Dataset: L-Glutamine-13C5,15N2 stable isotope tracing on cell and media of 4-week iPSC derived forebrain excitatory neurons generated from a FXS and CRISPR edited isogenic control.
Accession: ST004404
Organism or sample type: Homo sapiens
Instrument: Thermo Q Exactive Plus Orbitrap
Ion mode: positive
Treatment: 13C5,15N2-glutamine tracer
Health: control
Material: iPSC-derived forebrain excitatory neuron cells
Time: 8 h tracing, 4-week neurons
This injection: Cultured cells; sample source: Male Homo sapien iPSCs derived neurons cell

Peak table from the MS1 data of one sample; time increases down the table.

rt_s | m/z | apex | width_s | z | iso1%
6 | 192.138 | 3.9e4 | 22 | - | -
7 | 108.056 | 1.1e5 | 9 | - | -
7 | 111.067 | 4.1e4 | 26 | - | -
7 | 264.196 | 3.4e4 | 28 | - | -
9 | 100.113 | 6.9e5 | 29 | - | -
9 | 96.056 | 3.8e4 | 31 | - | -
9 | 190.098 | 3.2e4 | 12 | - | -
9 | 169.109 | 3.1e4 | 9 | - | -
10 | 130.050 | 3.2e4 | 9 | - | -
13 | 239.128 | 3.5e4 | 41 | - | -
13 | 107.086 | 3.5e4 | 19 | - | -
15 | 164.143 | 3.7e4 | 28 | - | -
16 | 170.129 | 3.6e4 | 41 | - | -
16 | 100.087 | 3.4e4 | 9 | - | -
16 | 236.073 | 3.2e4 | 12 | - | -
18 | 161.071 | 4.9e4 | 58 | - | -
18 | 229.118 | 4.6e4 | 98 | - | -
18 | 71.069 | 3.9e4 | 32 | - | -
18 | 194.129 | 3.6e4 | 23 | - | -
19 | 198.087 | 3.6e4 | 22 | - | -
19 | 194.093 | 3.5e4 | 41 | - | -
19 | 200.165 | 3.5e4 | 42 | - | -
20 | 283.165 | 3.5e4 | 28 | - | -
20 | 178.072 | 3.3e4 | 7 | - | -
20 | 175.087 | 3.1e4 | 13 | - | -
20 | 78.956 | 3.1e4 | 16 | - | -
22 | 876.799 | 4.3e4 | 95 | - | -
23 | 130.163 | 1.2e5 | 23 | - | -
23 | 135.081 | 3.2e4 | 19 | - | -
25 | 279.232 | 3.2e4 | 13 | - | -
26 | 130.154 | 1.5e5 | 23 | - | -
26 | 130.166 | 5.5e4 | 36 | - | -
26 | 237.164 | 4.3e4 | 98 | - | -
26 | 98.080 | 4.1e4 | 15 | - | -
26 | 134.097 | 4.0e4 | 38 | - | -
26 | 107.071 | 3.6e4 | 17 | - | -
26 | 175.119 | 3.3e4 | 10 | - | -
28 | 123.117 | 3.4e4 | 47 | - | -
29 | 130.164 | 1.4e5 | 28 | - | -
29 | 132.166 | 7.8e4 | 31 | - | -
29 | 131.165 | 5.7e4 | 15 | - | -
31 | 130.149 | 4.5e4 | 20 | - | -
31 | 130.168 | 3.8e4 | 13 | - | -
31 | 204.102 | 3.3e4 | 32 | - | -
31 | 376.305 | 3.2e4 | 12 | - | -
32 | 81.070 | 3.6e4 | 44 | - | -
34 | 96.064 | 3.5e4 | 15 | - | -
34 | 182.081 | 3.3e4 | 12 | - | -
35 | 182.118 | 3.9e4 | 60 | - | -
35 | 214.144 | 3.5e4 | 29 | - | -
35 | 119.061 | 3.4e4 | 9 | - | -
36 | 173.165 | 4.0e4 | 12 | - | -
36 | 164.071 | 3.9e4 | 16 | - | -
36 | 229.236 | 3.2e4 | 12 | - | -
38 | 130.155 | 7.5e4 | 12 | - | -
38 | 236.073 | 4.6e4 | 54 | - | -
38 | 214.099 | 3.8e4 | 33 | - | -
38 | 392.287 | 3.8e4 | 9 | - | -
38 | 78.956 | 3.6e4 | 20 | - | -
38 | 98.985 | 3.3e4 | 19 | - | -
38 | 680.480 | 3.3e4 | 22 | - | -
39 | 174.149 | 5.0e4 | 16 | - | -
41 | 252.159 | 3.6e4 | 7 | - | -
42 | 162.076 | 4.8e4 | 26 | - | -
42 | 186.149 | 4.2e4 | 86 | - | -
42 | 154.061 | 3.4e4 | 31 | - | -
42 | 262.144 | 3.2e4 | 20 | - | -
42 | 173.082 | 3.2e4 | 19 | - | -
42 | 175.119 | 3.2e4 | 29 | - | -
42 | 176.107 | 3.2e4 | 17 | - | -
44 | 213.233 | 6.5e4 | 28 | - | -
44 | 74.099 | 5.5e4 | 20 | - | -
44 | 96.056 | 4.6e4 | 80 | - | -
44 | 311.269 | 3.4e4 | 9 | - | -
45 | 107.061 | 4.0e5 | 125 | - | -
45 | 337.296 | 5.7e4 | 58 | - | -
45 | 194.129 | 4.5e4 | 16 | - | -
45 | 160.901 | 4.3e4 | 16 | - | -
45 | 209.103 | 4.0e4 | 60 | - | -
45 | 187.098 | 4.0e4 | 29 | - | -
47 | 846.291 | 3.1e4 | 47 | - | -
48 | 117.091 | 3.9e4 | 17 | - | -
50 | 153.114 | 3.3e4 | 15 | - | -
50 | 229.236 | 3.1e4 | 25 | - | -
51 | 224.114 | 1.0e5 | 41 | - | -
51 | 171.138 | 4.1e4 | 60 | - | -
51 | 194.154 | 3.8e4 | 67 | - | -
51 | 164.107 | 3.2e4 | 19 | - | -
54 | 847.291 | 3.2e4 | 35 | - | -
55 | 209.165 | 4.0e4 | 15 | - | -
55 | 171.077 | 3.9e4 | 48 | - | -
55 | 121.101 | 3.6e4 | 10 | - | -
55 | 515.412 | 3.2e4 | 17 | - | -
55 | 438.379 | 3.2e4 | 16 | - | -
57 | 105.074 | 3.7e4 | 26 | - | -
57 | 241.180 | 3.5e4 | 20 | - | -
57 | 135.081 | 3.5e4 | 17 | - | -
58 | 224.114 | 8.1e4 | 10 | - | -
58 | 225.123 | 4.3e4 | 48 | - | -
58 | 848.768 | 3.9e4 | 63 | - | -
58 | 208.133 | 3.7e4 | 17 | - | -
58 | 151.112 | 3.6e4 | 38 | - | -
58 | 283.165 | 3.5e4 | 12 | - | -
60 | 237.196 | 8.8e5 | 67 | - | -
60 | 112.087 | 7.6e5 | 55 | - | -
60 | 120.102 | 8.0e4 | 31 | - | -
60 | 233.079 | 4.7e4 | 54 | - | -
60 | 106.066 | 4.5e4 | 31 | - | -
60 | 206.154 | 4.5e4 | 54 | - | -
60 | 193.097 | 4.4e4 | 25 | - | -
60 | 250.093 | 3.8e4 | 10 | - | -
60 | 223.169 | 3.7e4 | 101 | - | -
60 | 84.064 | 3.7e4 | 36 | - | -
60 | 135.055 | 3.3e4 | 16 | - | -
60 | 239.212 | 3.2e4 | 9 | - | -
61 | 214.099 | 4.4e4 | 58 | - | -
61 | 161.092 | 4.0e4 | 48 | - | -
61 | 95.024 | 4.0e4 | 29 | - | -
61 | 133.101 | 3.9e4 | 63 | - | -
61 | 194.093 | 3.3e4 | 39 | - | -
63 | 210.149 | 3.2e4 | 39 | - | -
64 | 392.287 | 3.4e4 | 35 | - | -
64 | 214.108 | 3.4e4 | 10 | - | -
64 | 175.087 | 3.3e4 | 19 | - | -
66 | 238.199 | 1.6e5 | 66 | - | -
66 | 212.033 | 8.3e4 | 119 | - | -
66 | 154.061 | 4.0e4 | 34 | - | -
66 | 162.076 | 3.3e4 | 12 | - | -
67 | 150.077 | 9.3e4 | 208 | - | -
67 | 160.901 | 5.2e4 | 58 | - | -
67 | 186.088 | 4.4e4 | 57 | - | -
67 | 87.045 | 4.4e4 | 44 | - | -
67 | 170.129 | 4.3e4 | 50 | - | -
67 | 180.077 | 4.3e4 | 61 | - | -
67 | 78.956 | 3.5e4 | 55 | - | -
67 | 306.072 | 3.5e4 | 42 | - | -
67 | 126.078 | 3.4e4 | 19 | - | -
70 | 83.050 | 3.4e4 | 50 | - | -
71 | 150.027 | 4.2e4 | 70 | - | -
74 | 199.217 | 1.7e5 | 31 | 1 | 19
76 | 234.918 | 5.2e4 | 95 | - | -
76 | 221.074 | 4.6e4 | 69 | - | -
76 | 228.145 | 3.8e4 | 15 | - | -
76 | 175.090 | 3.5e4 | 17 | - | -
76 | 708.510 | 3.2e4 | 16 | - | -
77 | 156.113 | 4.2e4 | 29 | - | -
77 | 144.081 | 4.2e4 | 26 | - | -
77 | 214.144 | 3.2e4 | 42 | - | -
77 | 438.379 | 3.2e4 | 12 | - | -
77 | 140.959 | 3.1e4 | 16 | - | -
79 | 182.190 | 1.1e5 | 54 | - | -
79 | 224.114 | 8.1e4 | 16 | - | -
79 | 182.085 | 4.1e4 | 10 | - | -
79 | 322.910 | 3.2e4 | 13 | - | -
80 | 200.165 | 3.8e4 | 41 | - | -
80 | 164.107 | 3.3e4 | 10 | - | -
82 | 195.088 | 5.6e4 | 55 | - | -
82 | 239.106 | 4.6e4 | 16 | - | -
82 | 214.217 | 3.9e4 | 44 | - | -
82 | 256.263 | 3.7e4 | 67 | - | -
82 | 222.149 | 3.7e4 | 31 | - | -
82 | 212.085 | 3.6e4 | 31 | - | -
82 | 196.097 | 3.4e4 | 16 | - | -
82 | 136.049 | 3.4e4 | 6 | - | -
82 | 108.064 | 3.1e4 | 22 | - | -
83 | 224.114 | 8.2e4 | 28 | - | -
83 | 232.170 | 4.3e4 | 87 | - | -
83 | 107.050 | 3.8e4 | 16 | - | -
85 | 105.074 | 4.6e4 | 44 | - | -
85 | 192.077 | 4.1e4 | 44 | - | -
85 | 250.093 | 4.0e4 | 22 | - | -
85 | 173.165 | 3.9e4 | 55 | - | -
85 | 296.052 | 3.4e4 | 55 | - | -
85 | 235.181 | 3.4e4 | 26 | - | -
86 | 850.783 | 4.4e4 | 42 | - | -
86 | 106.066 | 3.5e4 | 10 | - | -
86 | 211.144 | 3.3e4 | 23 | - | -
87 | 168.069 | 8.2e5 | 52 | - | -
87 | 234.149 | 4.5e4 | 63 | - | -
87 | 209.165 | 4.2e4 | 45 | - | -
87 | 297.242 | 4.0e4 | 26 | - | -
87 | 162.076 | 3.5e4 | 28 | - | -
87 | 98.985 | 3.2e4 | 17 | - | -
89 | 339.312 | 1.6e5 | 61 | 1 | 21
89 | 225.196 | 3.9e4 | 76 | - | -
89 | 107.086 | 3.9e4 | 26 | - | -
89 | 209.190 | 3.7e4 | 32 | - | -
89 | 311.269 | 3.5e4 | 42 | - | -
90 | 209.154 | 3.9e4 | 17 | - | -
90 | 254.175 | 3.2e4 | 34 | - | -
90 | 173.082 | 3.1e4 | 13 | - | -
93 | 144.081 | 3.5e4 | 23 | - | -
95 | 105.034 | 3.7e4 | 29 | - | -
95 | 118.069 | 3.4e4 | 20 | - | -
96 | 144.982 | 4.2e5 | 318 | - | -
96 | 280.163 | 4.0e4 | 35 | - | -
96 | 161.092 | 3.5e4 | 15 | - | -
98 | 72.081 | 8.0e5 | 109 | - | -
98 | 261.110 | 4.0e4 | 50 | - | -
98 | 146.118 | 3.1e4 | 19 | - | -
99 | 226.123 | 3.3e4 | 25 | - | -
101 | 194.093 | 3.6e4 | 19 | - | -
101 | 189.114 | 3.6e4 | 12 | - | -
102 | 174.149 | 5.5e4 | 16 | - | -
104 | 122.060 | 5.1e4 | 111 | - | -
104 | 137.059 | 4.2e4 | 36 | - | -
104 | 125.038 | 3.6e4 | 20 | - | -
104 | 106.066 | 3.4e4 | 20 | - | -
104 | 382.877 | 3.3e4 | 12 | - | -
104 | 214.108 | 3.2e4 | 13 | - | -
105 | 185.201 | 1.0e5 | 31 | - | -
105 | 209.154 | 3.7e4 | 10 | - | -
105 | 180.077 | 3.7e4 | 10 | - | -
105 | 228.146 | 3.5e4 | 13 | - | -
105 | 171.138 | 3.3e4 | 31 | - | -
105 | 846.291 | 3.3e4 | 15 | - | -
105 | 96.064 | 3.2e4 | 19 | - | -
106 | 211.181 | 2.0e5 | 68 | 1 | 14
106 | 146.980 | 2.0e5 | 287 | - | -
106 | 168.946 | 4.6e4 | 74 | - | -
106 | 113.083 | 3.5e4 | 12 | - | -
108 | 222.149 | 3.7e4 | 10 | - | -
108 | 95.024 | 3.7e4 | 6 | - | -
109 | 680.480 | 4.0e4 | 13 | - | -
109 | 103.132 | 3.6e4 | 13 | - | -
109 | 551.632 | 3.6e4 | 25 | - | -
109 | 84.064 | 3.2e4 | 15 | - | -
111 | 212.085 | 3.2e4 | 9 | - | -
112 | 111.067 | 3.8e4 | 13 | - | -
112 | 149.096 | 3.5e4 | 29 | - | -
114 | 197.103 | 3.9e4 | 12 | - | -
115 | 702.214 | 6.1e5 | 10 | 1 | 62
115 | 776.232 | 5.2e5 | 10 | 1 | 75
115 | 850.251 | 3.5e5 | 10 | 1 | 84
115 | 924.270 | 2.6e5 | 10 | 1 | 91
115 | 248.059 | 8.2e4 | 9 | - | -
115 | 998.289 | 6.6e4 | 6 | - | -
115 | 159.100 | 5.1e4 | 111 | - | -
117 | 628.195 | 6.6e5 | 10 | 1 | 55
117 | 371.101 | 5.8e5 | 10 | 1 | 27
117 | 554.176 | 5.0e5 | 9 | 1 | 42
117 | 223.064 | 2.9e5 | 10 | - | -
117 | 445.120 | 2.6e5 | 10 | 1 | 39
117 | 297.082 | 1.6e5 | 12 | - | -
117 | 355.070 | 1.6e5 | 10 | - | -
117 | 190.072 | 1.2e5 | 7 | - | -
117 | 449.149 | 1.2e5 | 12 | - | -
117 | 322.078 | 8.6e4 | 9 | - | -
117 | 480.157 | 8.1e4 | 7 | - | -
117 | 74.099 | 6.1e4 | 25 | - | -
117 | 114.074 | 5.6e4 | 10 | - | -
117 | 612.163 | 4.7e4 | 6 | - | -
117 | 124.112 | 4.4e4 | 29 | - | -
117 | 537.149 | 4.2e4 | 6 | - | -
118 | 463.131 | 1.8e5 | 10 | 1 | 46
118 | 466.175 | 1.7e5 | 9 | - | -
118 | 409.179 | 9.9e4 | 9 | - | -
118 | 474.233 | 8.7e4 | 9 | - | -
118 | 519.139 | 6.8e4 | 13 | - | -
118 | 149.045 | 5.1e4 | 6 | - | -
118 | 195.088 | 4.8e4 | 29 | - | -
118 | 708.511 | 4.1e4 | 15 | - | -
118 | 154.061 | 3.9e4 | 20 | - | -
120 | 684.202 | 7.0e4 | 10 | - | -
120 | 208.133 | 4.2e4 | 51 | - | -
120 | 451.165 | 4.1e4 | 6 | - | -
121 | 113.060 | 7.1e5 | 12 | - | -
121 | 416.228 | 4.0e5 | 9 | 1 | 20
121 | 318.191 | 3.2e5 | 10 | - | -
121 | 536.165 | 2.1e5 | 22 | 1 | 55
121 | 421.317 | 2.0e5 | 10 | - | -
121 | 301.165 | 1.1e5 | 14 | - | -
121 | 188.129 | 5.2e4 | 90 | - | -
122 | 369.169 | 3.6e5 | 10 | 1 | 30
122 | 425.136 | 2.0e5 | 10 | - | -
122 | 412.180 | 1.7e5 | 9 | - | -
122 | 243.183 | 1.5e5 | 12 | - | -
122 | 536.212 | 1.3e5 | 10 | - | -
122 | 129.055 | 1.2e5 | 20 | - | -
122 | 507.184 | 9.8e4 | 9 | - | -
122 | 83.050 | 7.4e4 | 9 | - | -
122 | 96.794 | 6.2e4 | 6 | - | -
124 | 118.065 | 5.6e5 | 12 | - | -
124 | 413.176 | 5.4e5 | 10 | 1 | 26
124 | 508.180 | 4.4e5 | 10 | 1 | 29
124 | 430.203 | 4.1e5 | 10 | 1 | 33
124 | 281.102 | 3.8e5 | 10 | - | -
124 | 147.065 | 2.1e5 | 10 | - | -
124 | 449.349 | 1.8e5 | 13 | - | -
124 | 458.234 | 1.6e5 | 10 | - | -
124 | 119.049 | 1.2e5 | 12 | - | -
124 | 486.285 | 1.1e5 | 7 | - | -
124 | 409.163 | 1.1e5 | 12 | - | -
124 | 162.091 | 1.1e5 | 16 | - | -
124 | 93.070 | 9.9e4 | 9 | - | -
124 | 132.081 | 8.6e4 | 7 | - | -
124 | 103.055 | 8.0e4 | 17 | - | -
124 | 491.153 | 7.4e4 | 6 | - | -
124 | 127.039 | 6.3e4 | 6 | - | -
125 | 445.233 | 2.4e5 | 10 | 1 | 30
125 | 474.249 | 1.9e5 | 10 | - | -
125 | 460.269 | 1.9e5 | 13 | 1 | 33
125 | 446.217 | 1.8e5 | 9 | - | -
125 | 429.206 | 1.5e5 | 7 | - | -
125 | 241.144 | 1.4e5 | 7 | - | -
125 | 610.185 | 1.4e5 | 19 | - | -
125 | 411.096 | 1.3e5 | 6 | - | -
125 | 208.097 | 1.2e5 | 10 | - | -
125 | 111.044 | 1.1e5 | 20 | - | -
125 | 181.122 | 1.1e5 | 16 | - | -
125 | 236.164 | 9.7e4 | 29 | - | -
125 | 538.164 | 9.1e4 | 9 | - | -
125 | 123.117 | 9.0e4 | 36 | - | -
125 | 247.154 | 8.3e4 | 6 | - | -
125 | 302.196 | 8.0e4 | 12 | - | -
125 | 223.169 | 7.5e4 | 12 | - | -
125 | 265.107 | 7.2e4 | 7 | - | -
125 | 213.149 | 6.1e4 | 12 | - | -
125 | 334.186 | 5.9e4 | 13 | - | -
127 | 316.212 | 4.4e5 | 10 | - | -
127 | 492.125 | 3.7e5 | 9 | 1 | 22
127 | 401.159 | 2.6e5 | 12 | - | -
127 | 405.088 | 2.4e5 | 9 | - | -
127 | 91.782 | 1.8e5 | 9 | - | -
127 | 195.138 | 1.7e5 | 19 | - | -
127 | 332.206 | 1.4e5 | 10 | - | -
127 | 167.107 | 1.3e5 | 14 | - | -
127 | 418.185 | 1.1e5 | 9 | - | -
127 | 137.096 | 1.1e5 | 19 | - | -
127 | 514.108 | 1.1e5 | 7 | - | -
127 | 269.138 | 1.0e5 | 7 | - | -
127 | 209.154 | 8.5e4 | 12 | - | -
127 | 107.086 | 8.3e4 | 25 | - | -
127 | 320.207 | 8.2e4 | 6 | - | -
127 | 203.081 | 8.1e4 | 6 | - | -
127 | 239.128 | 8.1e4 | 22 | - | -
127 | 139.112 | 7.7e4 | 20 | - | -
127 | 309.227 | 7.2e4 | 9 | - | -
127 | 144.081 | 6.5e4 | 12 | - | -
127 | 261.110 | 4.9e4 | 16 | - | -
127 | 336.157 | 4.8e4 | 9 | - | -
128 | 448.233 | 4.0e5 | 10 | 1 | 23
128 | 265.047 | 3.6e5 | 10 | - | -
128 | 255.159 | 2.8e5 | 9 | - | -
128 | 211.133 | 1.7e5 | 10 | - | -
128 | 101.060 | 1.4e5 | 20 | - | -
128 | 95.086 | 1.4e5 | 32 | - | -
128 | 111.081 | 1.3e5 | 19 | - | -
128 | 274.165 | 1.2e5 | 9 | - | -
128 | 227.128 | 8.8e4 | 16 | - | -
128 | 135.081 | 6.5e4 | 35 | - | -
128 | 192.138 | 6.2e4 | 47 | - | -
130 | 240.181 | 7.6e5 | 10 | - | -
130 | 284.207 | 2.9e5 | 10 | - | -
130 | 223.154 | 2.2e5 | 9 | - | -
130 | 272.186 | 1.4e5 | 11 | - | -
130 | 153.091 | 9.5e4 | 22 | - | -
130 | 209.117 | 8.8e4 | 14 | - | -
130 | 98.985 | 8.7e4 | 9 | - | -
130 | 346.223 | 7.7e4 | 7 | - | -
130 | 81.070 | 7.1e4 | 22 | - | -
130 | 125.060 | 5.7e4 | 9 | - | -
131 | 403.175 | 4.9e5 | 10 | 1 | 25
131 | 420.202 | 3.9e5 | 10 | - | -
131 | 160.049 | 2.8e5 | 7 | - | -
131 | 192.102 | 1.4e5 | 16 | - | -
131 | 99.045 | 9.8e4 | 16 | - | -
131 | 425.157 | 8.3e4 | 7 | - | -
131 | 474.327 | 8.1e4 | 7 | - | -
131 | 109.065 | 7.7e4 | 29 | - | -
131 | 87.045 | 7.4e4 | 30 | - | -
131 | 207.101 | 5.2e4 | 7 | - | -
133 | 142.032 | 4.5e5 | 9 | - | -
133 | 91.054 | 3.7e5 | 10 | - | -
133 | 713.168 | 2.7e5 | 7 | - | -
133 | 386.275 | 2.7e5 | 9 | - | -
133 | 97.065 | 2.3e5 | 19 | - | -
133 | 177.068 | 1.9e5 | 9 | - | -
133 | 121.101 | 1.7e5 | 17 | - | -
133 | 228.196 | 1.7e5 | 25 | - | -
133 | 430.301 | 1.6e5 | 10 | - | -
133 | 161.040 | 1.5e5 | 9 | - | -
133 | 198.053 | 1.5e5 | 10 | - | -
133 | 91.052 | 1.4e5 | 13 | - | -
133 | 115.076 | 1.4e5 | 14 | - | -
133 | 217.064 | 1.3e5 | 13 | - | -
133 | 83.776 | 1.2e5 | 9 | - | -
133 | 103.076 | 8.7e4 | 17 | - | -
133 | 184.133 | 8.0e4 | 42 | - | -
133 | 136.112 | 7.7e4 | 13 | - | -
133 | 190.126 | 5.3e4 | 7 | - | -
134 | 189.069 | 5.5e5 | 10 | - | -
134 | 123.081 | 5.1e5 | 17 | - | -
134 | 438.169 | 5.0e5 | 10 | 1 | 31
134 | 161.042 | 4.1e5 | 9 | - | -
134 | 416.285 | 2.4e5 | 9 | - | -
134 | 505.211 | 2.1e5 | 7 | - | -
134 | 214.144 | 2.0e5 | 10 | - | -
134 | 422.174 | 1.8e5 | 11 | - | -
134 | 87.027 | 1.7e5 | 9 | - | -
